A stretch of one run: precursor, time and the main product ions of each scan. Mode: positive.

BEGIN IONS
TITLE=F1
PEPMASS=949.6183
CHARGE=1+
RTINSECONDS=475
126.022 11
135.116 3
158.081 4
161.132 3
201.164 5
208.064 4
211.148 3
215.179 9
216.183 3
229.159 4
229.195 4
243.211 4
321.258 13
322.261 8
339.268 26
340.272 23
414.301 76
415.305 74
432.311 18
433.315 15
464.283 100
465.286 89
466.285 11
467.285 8
482.294 9
483.297 8
500.305 4
501.307 4
END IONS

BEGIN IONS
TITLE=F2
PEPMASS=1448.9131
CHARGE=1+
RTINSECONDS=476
126.022 4
135.117 3
170.881 3
238.115 3
306.965 4
321.259 4
339.270 10
342.176 4
414.299 4
464.283 100
464.358 5
465.286 18
466.286 9
482.292 13
500.304 17
1046.979 3
END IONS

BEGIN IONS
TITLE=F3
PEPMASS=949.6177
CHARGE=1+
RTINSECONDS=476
126.022 6
135.117 2
147.117 2
149.132 3
158.081 3
161.133 2
175.149 2
177.127 2
201.164 3
208.064 3
211.148 2
215.180 7
227.179 2
229.160 2
229.195 4
243.176 2
243.211 3
302.144 2
321.258 11
339.268 28
354.173 2
414.301 81
432.312 18
464.283 100
465.286 11
466.285 10
482.292 9
500.302 4
END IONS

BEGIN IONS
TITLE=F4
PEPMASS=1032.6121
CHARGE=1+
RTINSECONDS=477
126.021 5
161.132 1
208.063 2
211.148 1
215.179 2
229.160 1
229.194 1
243.210 2
302.140 1
316.157 1
321.257 4
328.158 2
339.268 11
354.174 2
356.188 1
368.186 1
382.205 3
399.327 2
464.283 100
482.293 12
500.304 10
533.149 1
544.268 2
END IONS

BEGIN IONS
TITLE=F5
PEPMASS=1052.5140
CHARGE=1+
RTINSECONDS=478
475.147 2
491.177 2
492.187 1
502.170 4
507.210 1
515.180 5
516.201 2
517.194 100
518.200 4
533.191 2
535.204 53
553.218 1
980.478 2
998.480 6
1016.490 11
1034.501 10
1052.512 7
END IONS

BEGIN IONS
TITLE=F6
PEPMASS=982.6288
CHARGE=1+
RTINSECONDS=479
126.022 5
135.117 1
161.133 1
208.064 3
211.148 2
215.180 3
229.159 2
229.195 1
302.143 1
319.243 2
321.258 5
328.158 2
337.253 4
339.269 12
354.174 2
356.189 1
382.206 2
429.301 17
447.311 14
464.283 100
465.318 3
482.293 11
483.331 3
500.303 8
END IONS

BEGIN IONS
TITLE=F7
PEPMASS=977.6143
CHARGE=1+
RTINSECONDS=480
120.081 89
126.022 5
149.133 3
166.086 100
208.065 4
241.195 3
259.206 6
272.165 6
274.181 12
277.217 10
290.174 3
302.175 5
314.212 18
320.186 46
321.257 3
335.236 8
339.268 8
342.207 6
360.217 40
396.290 21
424.285 15
442.295 46
460.250 6
460.309 4
464.282 63
478.262 14
482.293 8
500.298 27
END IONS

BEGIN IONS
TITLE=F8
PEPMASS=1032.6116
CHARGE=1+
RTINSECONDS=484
126.022 5
135.117 1
208.065 2
211.149 1
215.180 3
229.159 2
229.196 2
302.144 1
321.259 4
328.159 2
339.270 11
342.173 1
354.175 2
363.306 2
381.318 11
382.208 2
399.329 15
417.339 6
429.303 5
447.313 3
464.217 1
464.285 100
470.386 6
479.285 6
482.295 14
497.295 4
500.305 15
550.345 1
END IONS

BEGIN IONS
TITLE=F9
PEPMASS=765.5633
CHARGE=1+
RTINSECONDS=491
101.900 2
115.086 15
129.101 3
153.081 2
162.888 2
287.300 3
300.763 3
323.268 5
335.150 9
341.280 10
359.290 22
359.337 4
435.205 100
437.793 3
END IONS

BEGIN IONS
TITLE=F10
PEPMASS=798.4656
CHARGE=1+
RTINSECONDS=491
86.096 2
121.064 3
122.067 2
134.839 2
148.006 2
161.994 2
192.129 2
243.088 10
244.095 55
257.104 5
351.214 6
353.228 13
362.135 4
378.152 6
379.162 97
391.162 100
391.217 5
392.213 4
429.255 5
430.266 4
468.265 4
470.287 5
784.774 3
END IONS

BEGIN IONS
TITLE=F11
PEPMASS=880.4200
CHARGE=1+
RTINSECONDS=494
121.851 5
129.103 6
266.130 100
294.125 60
318.131 28
385.311 13
386.318 12
387.323 7
393.195 12
429.258 8
430.267 9
442.236 8
450.215 42
473.325 23
474.328 25
558.777 7
563.296 15
744.365 9
END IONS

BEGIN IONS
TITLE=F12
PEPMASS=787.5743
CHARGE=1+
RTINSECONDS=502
98.124 2
102.109 3
132.830 3
190.778 4
253.196 18
271.206 12
285.986 4
307.243 6
315.073 4
325.253 22
343.265 23
373.275 12
378.236 6
379.249 12
381.263 100
429.264 23
551.255 5
576.284 5
END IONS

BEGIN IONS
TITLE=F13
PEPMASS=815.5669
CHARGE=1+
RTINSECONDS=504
145.101 2
147.117 3
159.117 5
161.133 2
199.148 2
211.149 3
213.164 4
231.176 2
245.154 3
247.170 5
253.196 13
254.203 14
255.210 6
259.171 2
261.186 4
307.244 2
319.243 3
331.264 2
335.239 3
337.254 7
353.249 28
354.253 6
355.264 73
371.260 32
372.264 7
373.276 100
377.234 2
391.288 3
END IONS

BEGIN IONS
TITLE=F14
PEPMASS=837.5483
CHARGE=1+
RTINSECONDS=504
429.262 100
430.265 11
431.276 47
END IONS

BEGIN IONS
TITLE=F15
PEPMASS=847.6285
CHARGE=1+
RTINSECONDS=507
111.080 6
121.101 2
129.090 7
145.101 3
147.117 3
152.971 2
159.116 2
185.133 2
199.147 2
213.162 3
227.180 4
239.179 2
241.194 3
253.195 7
255.210 6
257.188 2
263.057 2
281.231 2
323.273 6
349.288 13
355.263 21
356.265 2
367.299 19
373.275 9
383.292 2
384.301 2
385.310 100
403.321 42
END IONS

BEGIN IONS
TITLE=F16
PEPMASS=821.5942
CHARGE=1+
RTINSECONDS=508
145.101 2
159.117 3
160.120 2
200.151 2
213.164 4
214.167 4
228.146 2
245.154 3
246.157 4
247.162 3
248.171 2
319.241 2
320.245 4
321.250 3
337.254 3
338.256 5
339.259 5
340.263 2
355.263 41
356.266 98
357.269 100
358.272 51
359.275 15
373.274 14
374.278 32
375.281 38
376.284 23
377.286 6
END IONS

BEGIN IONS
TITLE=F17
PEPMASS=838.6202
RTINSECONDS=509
159.117 2
214.167 1
246.157 2
319.242 1
320.245 1
337.252 2
338.257 3
339.260 2
340.262 2
355.264 25
356.266 51
357.270 53
358.273 29
359.275 9
373.274 13
374.278 29
375.281 33
376.284 18
377.287 5
392.287 1
393.291 1
427.324 5
428.328 6
429.266 2
429.331 4
430.335 1
431.277 100
803.587 1
END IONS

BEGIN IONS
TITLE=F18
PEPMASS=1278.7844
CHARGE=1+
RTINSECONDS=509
380.179 3
382.160 3
383.166 2
390.164 4
391.168 2
393.150 2
400.169 2
406.161 4
407.166 4
408.176 22
409.181 24
411.161 2
424.171 7
425.176 4
426.186 57
427.190 38
444.197 46
445.200 29
462.207 33
463.211 23
816.459 2
817.465 4
834.474 9
835.476 18
852.484 26
853.487 54
870.495 37
871.499 100
END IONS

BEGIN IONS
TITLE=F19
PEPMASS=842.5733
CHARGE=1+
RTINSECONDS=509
355.263 5
431.277 48
432.280 98
433.283 100
434.286 46
450.290 1
451.294 1
752.488 3
END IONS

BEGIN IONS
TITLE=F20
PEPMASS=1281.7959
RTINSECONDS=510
337.254 4
355.264 11
373.275 7
389.165 5
409.178 5
410.186 3
411.186 4
412.287 20
426.186 5
427.184 10
428.194 5
429.195 16
430.297 30
444.198 3
445.192 32
446.203 3
447.206 23
448.307 15
463.209 5
464.215 3
465.216 10
837.481 3
853.481 5
854.490 4
855.491 13
871.495 7
872.500 10
873.502 100
END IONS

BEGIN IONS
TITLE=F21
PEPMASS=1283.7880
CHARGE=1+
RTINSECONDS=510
140.081 4
339.270 8
347.347 5
355.264 100
356.269 9
373.276 85
391.278 5
412.286 12
413.290 9
414.303 51
426.325 20
430.298 19
431.301 18
432.312 75
459.983 6
597.315 5
799.561 8
817.589 12
875.492 8
END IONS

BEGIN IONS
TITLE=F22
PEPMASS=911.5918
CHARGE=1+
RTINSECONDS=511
147.116 3
159.116 3
189.163 3
199.149 3
213.164 5
215.179 4
227.178 4
241.195 5
245.155 3
253.194 8
255.210 6
281.227 7
319.242 3
337.253 5
351.305 100
351.353 3
355.263 67
369.316 56
373.275 35
387.327 19
408.174 3
426.188 4
444.199 5
449.273 46
449.342 2
467.283 26
485.219 3
503.303 7
END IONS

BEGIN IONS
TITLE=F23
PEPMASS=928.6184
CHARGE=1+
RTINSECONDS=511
113.096 4
201.164 2
213.164 3
215.180 3
227.179 2
241.195 4
243.211 2
253.195 4
255.211 4
257.227 6
281.227 4
337.252 2
351.305 100
355.263 22
369.260 2
369.316 86
373.274 13
387.327 33
405.338 4
412.284 1
422.363 17
440.374 25
449.273 19
467.283 13
475.337 5
476.343 5
520.329 8
831.634 3
END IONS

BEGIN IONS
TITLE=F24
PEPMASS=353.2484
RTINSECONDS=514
81.070 29
83.085 24
93.070 23
95.085 34
101.059 27
105.070 25
107.085 33
129.070 60
131.085 20
143.085 49
145.101 42
147.117 26
155.085 25
157.101 42
159.117 44
169.101 22
171.117 26
180.175 36
183.117 27
185.132 22
197.132 24
209.133 22
211.148 100
243.138 23
253.159 41
253.195 76
271.170 27
335.223 34
END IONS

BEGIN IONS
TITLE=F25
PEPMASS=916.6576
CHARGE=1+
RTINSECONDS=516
149.132 1
158.081 4
161.132 2
175.148 2
189.164 2
201.164 4
215.180 3
238.144 2
252.159 1
321.258 6
332.221 1
339.268 13
412.285 1
413.301 3
414.300 100
431.311 1
432.311 31
450.321 8
END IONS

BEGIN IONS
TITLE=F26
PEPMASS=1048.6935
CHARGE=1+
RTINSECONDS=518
102.874 3
146.929 4
161.132 4
178.091 5
201.163 8
215.180 9
241.195 6
253.196 9
339.269 15
351.305 16
369.317 76
370.320 26
371.324 6
387.328 48
388.331 25
389.334 7
412.288 6
414.302 100
414.359 7
432.313 36
545.352 6
560.358 7
601.257 5
749.684 6
END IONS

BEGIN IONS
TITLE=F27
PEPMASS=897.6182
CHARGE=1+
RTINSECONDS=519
135.117 3
147.117 1
149.132 1
158.081 4
161.132 2
175.148 2
201.164 2
211.148 2
215.179 4
225.164 1
227.180 1
229.159 2
243.210 1
252.160 2
278.176 2
304.191 2
306.207 1
319.242 1
321.258 8
337.252 4
339.268 17
412.285 10
413.289 3
414.301 100
430.296 4
431.299 2
432.311 35
450.322 6
END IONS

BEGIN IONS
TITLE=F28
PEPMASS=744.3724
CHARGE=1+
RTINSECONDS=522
120.067 5
130.067 12
144.083 3
159.095 6
171.080 3
184.087 3
184.095 7
184.115 100
186.131 12
196.116 4
198.131 5
213.143 3
224.111 10
226.164 7
238.164 4
254.097 8
267.191 5
270.165 6
282.093 4
298.162 9
450.207 3
452.166 5
453.275 6
481.270 10
538.291 3
559.262 3
603.547 9
625.326 3
END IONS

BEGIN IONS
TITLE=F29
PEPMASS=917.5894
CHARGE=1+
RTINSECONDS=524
135.117 1
149.132 1
158.081 3
161.132 1
201.163 1
203.143 1
211.148 1
215.180 3
216.183 1
229.158 2
229.195 1
243.210 1
252.159 1
278.175 2
304.191 2
321.258 6
322.261 5
332.222 1
339.268 14
340.271 12
414.300 100
415.304 95
432.311 25
433.314 24
450.321 27
451.324 27
END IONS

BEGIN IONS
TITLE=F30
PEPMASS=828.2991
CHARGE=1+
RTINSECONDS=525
98.946 4
120.044 10
208.145 31
229.899 8
404.104 14
405.113 22
406.122 34
414.301 24
450.111 100
472.305 18
473.309 10
494.219 11
538.210 31
564.193 19
692.289 11
828.288 11
END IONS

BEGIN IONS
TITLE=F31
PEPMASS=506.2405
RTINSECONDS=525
214.001 57
216.017 21
219.070 7
228.017 7
237.080 7
242.033 24
243.043 7
299.131 17
309.115 6
329.143 7
335.166 8
337.146 11
357.173 7
358.168 25
373.170 57
376.179 10
385.205 83
387.186 7
391.180 37
401.201 8
403.217 29
412.219 12
442.225 13
470.221 14
486.217 50
488.231 17
504.228 29
506.243 100
END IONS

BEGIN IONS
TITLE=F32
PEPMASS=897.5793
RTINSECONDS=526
135.116 2
158.081 2
201.164 2
211.148 2
213.165 2
215.179 4
229.159 3
229.196 1
243.172 1
243.212 1
252.159 2
278.177 1
304.192 1
319.242 2
321.258 6
332.222 1
337.253 6
339.268 17
355.262 5
412.229 3
412.286 8
414.301 100
415.305 3
430.296 21
432.311 16
448.251 6
448.308 6
450.321 8
END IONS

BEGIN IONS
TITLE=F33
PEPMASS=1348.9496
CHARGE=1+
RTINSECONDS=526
135.117 1
158.081 2
201.164 1
211.148 1
215.180 2
225.164 1
229.159 1
243.210 1
252.160 1
278.176 1
304.191 1
318.208 1
321.258 7
339.268 13
414.301 100
432.311 24
450.321 26
END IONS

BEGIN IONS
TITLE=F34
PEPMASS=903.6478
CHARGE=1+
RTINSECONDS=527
135.116 2
158.081 3
161.132 2
211.147 2
215.179 4
216.182 3
229.158 2
229.194 2
321.257 7
322.261 7
323.264 2
339.268 14
340.271 15
341.275 4
342.278 2
414.300 86
415.304 100
416.307 31
417.310 19
418.312 5
432.311 16
433.314 18
434.316 5
435.319 3
450.321 10
451.324 11
452.327 2
453.331 2
END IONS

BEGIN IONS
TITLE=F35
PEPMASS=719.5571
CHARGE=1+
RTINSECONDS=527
109.102 1
135.119 2
147.118 1
158.084 3
161.135 2
175.150 1
201.167 2
203.147 1
203.182 1
211.152 2
215.183 4
224.241 12
229.162 2
229.199 1
243.215 1
252.162 1
270.248 13
304.196 1
318.212 1
321.264 8
339.275 17
414.211 3
414.241 4
414.309 100
414.376 1
415.312 2
432.320 10
450.329 3
END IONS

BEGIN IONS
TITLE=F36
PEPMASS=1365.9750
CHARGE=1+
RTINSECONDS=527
135.117 1
158.082 2
161.133 2
215.179 2
225.165 1
229.159 2
243.176 1
278.178 1
304.189 1
306.207 1
321.258 6
322.262 2
332.221 1
339.268 12
340.272 5
414.301 100
415.304 46
432.311 24
433.315 10
450.249 1
450.321 39
451.325 19
508.240 1
670.911 1
900.630 2
958.543 1
END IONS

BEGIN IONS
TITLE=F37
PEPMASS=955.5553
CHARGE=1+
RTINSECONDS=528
339.270 1
358.170 2
373.170 2
377.286 4
385.206 6
391.181 2
403.217 2
412.216 1
414.303 5
415.307 5
416.309 2
452.318 13
459.245 2
468.219 1
469.223 1
470.222 4
470.329 6
486.218 17
487.235 1
488.233 10
488.338 2
489.317 2
504.229 13
505.247 2
506.167 1
506.243 100
522.238 1
955.560 9
END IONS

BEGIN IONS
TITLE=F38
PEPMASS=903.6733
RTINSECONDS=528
135.116 2
147.117 2
149.132 1
158.081 3
161.132 2
201.164 2
203.143 2
211.148 3
215.180 5
216.183 2
226.167 2
229.159 2
229.194 2
304.189 2
321.258 7
322.261 6
332.221 2
339.268 16
340.272 13
414.301 100
415.304 100
416.308 4
417.308 3
432.311 19
433.314 16
450.321 12
451.324 9
453.154 2
END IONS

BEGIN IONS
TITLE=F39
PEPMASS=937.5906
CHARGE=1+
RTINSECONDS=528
248.878 1
363.305 2
373.356 1
375.849 1
381.317 3
382.317 3
399.322 2
413.305 18
414.308 20
423.251 1
431.315 11
432.320 12
470.287 2
472.302 9
473.307 2
484.295 2
484.363 6
485.199 1
485.303 3
485.367 6
487.313 2
488.166 1
488.182 2
488.282 100
489.320 1
506.279 1
828.458 1
END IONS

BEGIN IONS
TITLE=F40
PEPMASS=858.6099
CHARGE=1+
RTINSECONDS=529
135.117 2
161.132 1
175.146 1
201.164 1
211.149 1
215.179 3
225.166 1
229.157 2
243.175 1
266.173 1
278.192 2
321.258 7
332.920 1
338.241 1
339.268 15
355.263 3
409.257 4
414.301 100
432.311 15
450.322 10
472.303 2
544.362 2
560.425 1
627.547 1
642.335 1
END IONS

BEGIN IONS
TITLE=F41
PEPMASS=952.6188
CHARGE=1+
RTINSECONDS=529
135.117 1
158.081 3
161.132 1
203.143 1
215.180 3
223.058 1
225.164 1
229.158 2
229.195 1
300.310 1
318.207 2
321.258 8
339.268 13
410.195 1
414.301 100
432.250 2
432.311 15
450.322 9
464.283 3
467.210 5
472.229 2
472.303 10
485.223 9
500.299 5
502.249 2
503.247 3
503.333 10
544.360 22
END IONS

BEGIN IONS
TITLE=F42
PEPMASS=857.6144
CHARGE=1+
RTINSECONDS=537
98.952 3
115.087 16
137.069 6
241.196 8
338.260 7
355.265 9
367.302 12
383.261 8
385.311 12
387.324 10
395.246 12
403.327 7
409.309 49
413.308 78
414.312 100
419.284 17
431.319 33
432.322 39
468.288 7
472.310 35
END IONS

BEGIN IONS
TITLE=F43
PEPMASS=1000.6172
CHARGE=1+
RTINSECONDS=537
115.086 19
161.954 2
231.107 2
267.734 2
337.254 2
352.049 4
365.321 11
369.313 5
370.315 3
383.334 9
387.323 17
388.328 10
413.305 22
431.315 14
484.364 7
628.426 3
972.631 8
1000.620 100
END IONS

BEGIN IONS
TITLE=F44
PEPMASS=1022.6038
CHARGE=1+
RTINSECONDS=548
148.003 11
315.924 1
423.325 3
441.334 35
459.344 100
481.292 1
488.280 39
489.319 2
506.205 2
506.290 35
520.216 3
521.221 3
539.299 11
573.242 1
986.513 2
END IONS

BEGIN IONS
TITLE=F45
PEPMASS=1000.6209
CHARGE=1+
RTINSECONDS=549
126.021 14
144.055 2
149.132 3
158.160 3
162.134 2
273.726 3
274.198 3
323.273 7
341.284 9
365.318 7
383.332 9
401.343 9
413.290 5
430.297 4
463.218 5
463.287 54
466.298 100
481.297 22
724.548 4
END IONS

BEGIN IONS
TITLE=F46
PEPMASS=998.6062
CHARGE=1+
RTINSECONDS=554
126.022 55
127.868 2
150.843 2
339.268 7
365.319 12
383.332 10
401.342 7
438.245 3
463.287 53
464.283 15
481.297 21
482.292 100
515.909 3
561.280 10
562.287 12
697.896 4
END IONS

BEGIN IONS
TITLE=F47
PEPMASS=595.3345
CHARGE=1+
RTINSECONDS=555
89.060 13
191.081 22
199.123 22
215.118 11
216.077 31
243.088 15
259.082 68
261.124 11
306.121 14
307.129 13
314.223 10
331.166 14
345.181 24
350.135 11
376.186 10
377.148 14
383.208 12
393.141 73
402.167 16
419.193 15
433.233 100
434.264 44
447.186 18
461.228 17
477.270 15
503.247 15
504.232 46
521.260 11
END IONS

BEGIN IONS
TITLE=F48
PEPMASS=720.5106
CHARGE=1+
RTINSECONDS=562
84.082 5
87.045 13
89.061 100
99.985 3
117.092 9
133.088 53
177.115 11
199.814 4
221.140 4
343.665 4
579.540 9
717.503 4
END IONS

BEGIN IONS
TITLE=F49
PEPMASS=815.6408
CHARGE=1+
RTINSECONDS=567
95.086 2
113.096 2
135.117 2
145.101 2
147.117 2
149.133 3
159.117 2
161.133 2
175.148 2
189.164 2
199.149 1
201.164 2
213.164 3
215.180 4
227.180 3
229.196 2
241.195 6
243.211 2
245.191 2
253.196 11
255.211 5
257.227 1
269.227 2
281.227 3
351.305 18
357.279 8
369.316 100
387.327 46
END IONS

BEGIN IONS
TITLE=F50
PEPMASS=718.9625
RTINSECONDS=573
89.061 14
99.132 2
133.088 9
232.232 2
577.524 4
661.910 15
662.912 100
663.909 7
END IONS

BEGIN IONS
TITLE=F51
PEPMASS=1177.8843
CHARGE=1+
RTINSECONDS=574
135.118 3
147.118 1
149.134 2
161.134 2
163.149 1
175.150 2
189.165 2
195.140 3
201.165 2
203.181 2
215.182 4
221.156 3
229.198 2
243.213 4
247.171 2
261.187 2
275.204 2
321.261 4
322.264 2
339.272 12
340.275 6
357.204 2
357.230 2
357.282 100
358.286 52
375.294 5
376.297 2
786.603 2
END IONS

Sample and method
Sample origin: Burkholderia
Mass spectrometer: Orbitrap ID-X
This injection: extract: butanol; method: Orbitrap ID-X LC-MS/MS; medium: 2S4G
Study: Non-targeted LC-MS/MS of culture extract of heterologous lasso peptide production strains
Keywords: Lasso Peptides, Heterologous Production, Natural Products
